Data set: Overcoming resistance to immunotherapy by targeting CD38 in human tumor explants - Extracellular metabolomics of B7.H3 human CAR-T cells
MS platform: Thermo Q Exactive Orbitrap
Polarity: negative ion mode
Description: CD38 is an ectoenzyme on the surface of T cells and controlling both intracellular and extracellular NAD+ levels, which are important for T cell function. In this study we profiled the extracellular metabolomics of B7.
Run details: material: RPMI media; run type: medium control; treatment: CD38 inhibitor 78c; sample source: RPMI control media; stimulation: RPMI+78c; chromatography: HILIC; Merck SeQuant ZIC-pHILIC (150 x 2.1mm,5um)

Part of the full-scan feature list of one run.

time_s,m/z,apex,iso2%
587,159.029,9.4e5,-
587,273.070,7.4e5,-
587,320.061,7.3e5,-
587,427.035,6.4e5,-
587,205.035,5.6e5,-
587,248.041,5.3e5,-
587,371.974,5.1e5,-
587,240.062,4.9e5,-
587,159.041,4.4e5,-
587,266.998,4.4e5,-
587,278.068,3.4e5,-
587,275.056,3.3e5,-
587,139.003,3.0e5,-
587,295.052,2.9e5,-
587,303.051,2.8e5,-
587,255.062,2.8e5,-
588,351.104,1.8e6,-
588,372.970,1.6e6,-
588,321.046,1.0e6,-
588,215.019,7.4e5,-
588,344.975,5.0e5,-
588,103.999,4.1e5,-
588,198.040,4.1e5,-
588,505.012,2.7e5,-
589,152.002,6.0e5,-
589,292.067,5.7e5,-
589,249.061,4.6e5,-
589,248.048,2.8e5,-
591,409.098,1.3e6,-
591,333.046,5.1e5,-
591,144.006,5.1e5,-
591,157.123,4.1e5,-
591,264.072,3.8e5,-
591,461.073,3.7e5,-
591,240.051,2.7e5,-
592,337.062,1.7e6,-
592,107.066,7.7e5,-
592,321.094,5.3e5,-
592,231.014,4.5e5,-
592,353.036,3.9e5,-
592,488.161,3.9e5,-
592,151.056,3.8e5,-
592,228.051,3.7e5,-
592,331.055,3.6e5,-
592,276.072,3.5e5,-
592,405.067,3.1e5,-
592,232.082,3.0e5,-
592,397.988,3.0e5,-
592,397.079,2.6e5,-
593,297.021,1.8e6,-
593,147.043,8.6e5,-
593,134.049,7.6e5,-
593,250.019,3.7e5,-
593,262.056,3.0e5,-
593,360.055,2.5e5,-
594,184.001,5.4e5,-
594,343.123,5.0e5,-
594,186.025,3.8e5,-
595,186.040,2.4e6,-
595,275.040,1.6e6,-
595,216.051,1.5e6,-
595,290.051,1.1e6,-
595,198.954,7.6e5,-
595,162.040,6.8e5,-
595,187.024,6.1e5,-
595,293.051,4.4e5,-
595,218.066,3.8e5,-
595,230.078,3.3e5,-
595,146.094,3.1e5,-
595,320.011,3.1e5,-
595,244.046,2.6e5,-
595,209.989,2.5e5,-
596,274.056,5.3e5,-
596,327.046,5.0e5,-
596,239.114,2.6e5,-
597,331.047,4.6e5,-
597,132.039,3.0e5,-
599,133.033,2.7e6,-
599,265.056,2.3e6,-
599,301.065,1.7e6,-
599,189.040,7.0e5,-
599,271.056,6.2e5,-
599,267.071,4.2e5,-
599,323.047,3.3e5,-
600,132.024,6.4e5,-
600,243.062,4.9e5,-
600,257.125,3.7e5,-
600,375.030,3.5e5,-
600,182.009,3.0e5,-
600,225.051,2.8e5,-
600,247.093,2.7e5,-
601,270.988,1.1e6,-
601,132.040,7.2e5,-
601,232.046,3.2e5,-
602,160.061,1.3e6,-
602,433.079,5.1e5,-
602,303.023,4.2e5,-
602,450.947,3.3e5,-
602,236.003,3.2e5,-
603,114.019,2.2e6,-
603,175.047,1.7e6,-
603,330.066,4.4e5,-
603,292.059,4.3e5,-
603,346.039,4.1e5,-
603,202.035,3.9e5,-
603,411.058,3.9e5,-
603,335.061,3.6e5,-
603,276.035,3.5e5,-
603,169.986,3.5e5,-
603,89.035,3.3e5,-
603,459.007,3.1e5,-
603,136.037,2.7e5,-
603,242.961,2.7e5,-
603,308.085,2.6e5,-
603,220.082,2.6e5,-
604,96.977,8.3e5,-
604,224.023,6.5e5,-
604,133.027,5.4e5,-
604,212.020,5.3e5,-
604,309.031,4.9e5,-
604,442.068,4.6e5,-
604,172.010,4.2e5,-
604,193.061,3.4e5,-
604,214.035,3.4e5,-
604,377.053,3.2e5,-
604,181.014,2.8e5,-
604,236.077,2.7e5,-
604,477.069,2.5e5,-
606,160.025,2.4e6,-
606,246.061,6.4e5,-
606,102.019,4.4e5,-
606,394.067,3.6e5,-
606,474.095,2.7e5,-
606,333.074,2.6e5,-
606,132.070,2.5e5,-
607,395.063,1.4e6,-
607,132.041,5.9e5,-
607,306.063,3.8e5,-
607,338.090,3.1e5,-
607,272.041,2.9e5,-
607,407.083,2.7e5,-
607,221.030,2.5e5,-
608,363.073,1.4e6,-
608,171.006,1.0e6,-
608,229.011,5.3e5,-
608,335.090,3.5e5,-
608,381.030,3.4e5,-
608,193.044,2.5e5,-
609,336.109,2.6e6,-
609,259.056,5.1e5,-
609,336.074,5.0e5,-
610,251.051,5.3e5,-
610,194.905,4.9e5,-
610,285.095,4.2e5,-
610,164.049,3.9e5,-
610,351.074,3.5e5,-
610,291.035,3.0e5,-
610,283.066,2.7e5,-
611,100.985,7.9e5,-
611,199.024,5.5e5,-
611,345.011,3.8e5,-
611,271.104,3.5e5,-
611,277.943,3.0e5,-
613,172.957,2.7e6,-
613,122.024,2.6e6,-
613,256.046,1.4e6,-
613,308.098,1.3e6,-
613,154.947,8.9e5,-
613,580.258,6.7e5,-
613,317.062,3.5e5,-
613,164.062,3.1e5,-
614,268.029,2.5e6,-
614,346.007,1.4e6,-
614,127.999,8.8e5,-
614,267.033,5.9e5,-
614,338.021,5.0e5,-
614,190.052,4.8e5,-
614,329.120,4.6e5,-
614,243.014,4.4e5,-
615,351.102,2.2e6,-
615,279.083,4.9e5,-
616,506.172,3.2e5,-
616,173.957,2.9e5,-
616,367.075,2.9e5,-
616,373.084,2.7e5,-
616,538.147,2.6e5,-
617,113.024,2.6e6,-
617,186.038,2.1e6,-
617,95.980,1.2e6,-
617,337.041,1.1e6,-
617,166.060,6.2e5,-
617,364.985,4.2e5,-
617,320.079,4.1e5,-
617,302.051,3.9e5,-
617,227.019,2.6e5,-
618,218.030,1.5e6,-
618,193.035,5.7e5,-
618,442.962,3.4e5,-
618,355.051,3.0e5,-
618,371.046,2.8e5,-
